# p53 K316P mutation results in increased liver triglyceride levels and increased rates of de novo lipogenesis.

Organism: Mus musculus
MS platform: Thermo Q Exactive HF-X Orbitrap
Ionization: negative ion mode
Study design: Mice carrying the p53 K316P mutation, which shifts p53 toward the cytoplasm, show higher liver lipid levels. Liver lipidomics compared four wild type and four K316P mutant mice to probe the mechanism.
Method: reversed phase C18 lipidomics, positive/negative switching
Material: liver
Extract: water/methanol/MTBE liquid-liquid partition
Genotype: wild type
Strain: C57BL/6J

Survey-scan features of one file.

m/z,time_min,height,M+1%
264.9908,0.67,6.4e4,-
863.5528,0.69,3.5e5,-
862.6074,0.70,5.0e5,-
218.7324,0.70,1.5e5,-
862.6305,0.72,3.0e5,39
864.5355,0.72,1.7e5,-
297.2437,0.72,8.4e4,-
1075.0746,0.74,1.3e5,-
258.0257,0.75,8.3e4,-
863.5262,0.77,4.7e5,-
473.0045,0.77,8.5e4,-
356.9973,0.77,8.4e4,-
894.0457,0.79,1.1e5,-
863.6048,0.81,2.0e5,-
630.0432,0.84,1.0e5,-
498.0427,0.84,9.5e4,-
218.9884,0.84,6.7e4,-
327.0057,0.86,1.0e5,-
218.7272,0.88,2.7e5,-
1228.8306,0.88,1.4e5,-
660.9892,0.88,1.0e5,-
864.5290,0.90,1.5e5,-
540.0894,0.91,1.3e5,-
579.0522,0.97,1.1e5,-
312.1725,0.97,9.6e4,-
332.9980,0.97,7.9e4,-
257.0043,0.99,7.4e4,-
440.9996,1.01,1.0e5,-
266.9865,1.01,7.5e4,-
559.0378,1.01,7.4e4,-
347.0123,1.02,9.0e4,-
218.7291,1.07,2.3e5,-
861.6211,1.07,1.1e5,-
219.8452,1.08,6.0e5,-
862.6077,1.08,4.4e5,-
683.0450,1.08,1.5e5,-
606.0749,1.10,4.3e5,-
864.5466,1.13,1.6e5,-
862.5419,1.13,1.1e5,-
582.2731,1.15,4.5e5,-
496.2744,1.15,2.5e5,-
360.9906,1.15,7.7e4,-
1799.1176,1.18,1.5e5,-
892.0447,1.18,1.0e5,-
347.0599,1.20,4.4e5,-
401.0642,1.20,3.0e5,-
393.1925,1.20,8.2e4,-
375.1818,1.22,3.3e5,-
558.0654,1.22,2.0e5,-
361.1662,1.22,1.9e5,-
214.1447,1.22,1.5e5,-
1228.8290,1.22,8.6e4,-
377.1978,1.24,3.9e5,-
269.0882,1.24,3.3e5,-
366.1094,1.27,4.2e5,-
615.3081,1.27,4.0e5,34
533.3128,1.27,2.0e5,38
329.0431,1.27,1.7e5,-
306.0770,1.27,1.6e5,-
498.3446,1.27,1.3e5,-
306.9999,1.27,8.2e4,-
277.0739,1.29,4.6e5,-
329.2338,1.29,1.7e5,-
307.0843,1.29,1.6e5,-
499.3091,1.29,1.6e5,-
276.0776,1.29,1.2e5,-
487.3071,1.29,8.8e4,-
863.5548,1.31,2.5e5,-
501.3231,1.31,2.2e5,45
405.2650,1.31,1.4e5,-
292.2284,1.31,1.1e5,-
1051.0754,1.33,8.8e4,-
498.0423,1.33,7.6e4,-
342.2291,1.33,6.4e4,-
331.1923,1.33,6.1e4,-
297.2439,1.38,8.8e4,-
348.9916,1.38,7.1e4,-
407.2810,1.40,3.5e5,31
863.5059,1.40,3.1e5,-
485.2791,1.40,9.7e4,-
579.0524,1.40,8.9e4,-
302.0310,1.42,9.2e4,-
346.0562,1.42,9.1e4,-
492.9913,1.42,6.9e4,-
376.2713,1.45,1.5e5,-
863.6256,1.45,1.2e5,-
1075.0747,1.45,1.2e5,-
374.2450,1.45,9.9e4,-
322.9939,1.45,9.1e4,-
319.2030,1.47,1.5e5,-
324.2185,1.47,1.1e5,-
630.0434,1.49,9.9e4,-
298.9933,1.49,8.7e4,-
404.9979,1.49,7.4e4,-
356.2450,1.51,1.4e5,-
341.0039,1.51,9.4e4,-
358.2606,1.51,9.1e4,-
863.5311,1.53,4.5e5,-
862.5798,1.53,2.2e5,41
311.2231,1.53,1.2e5,-
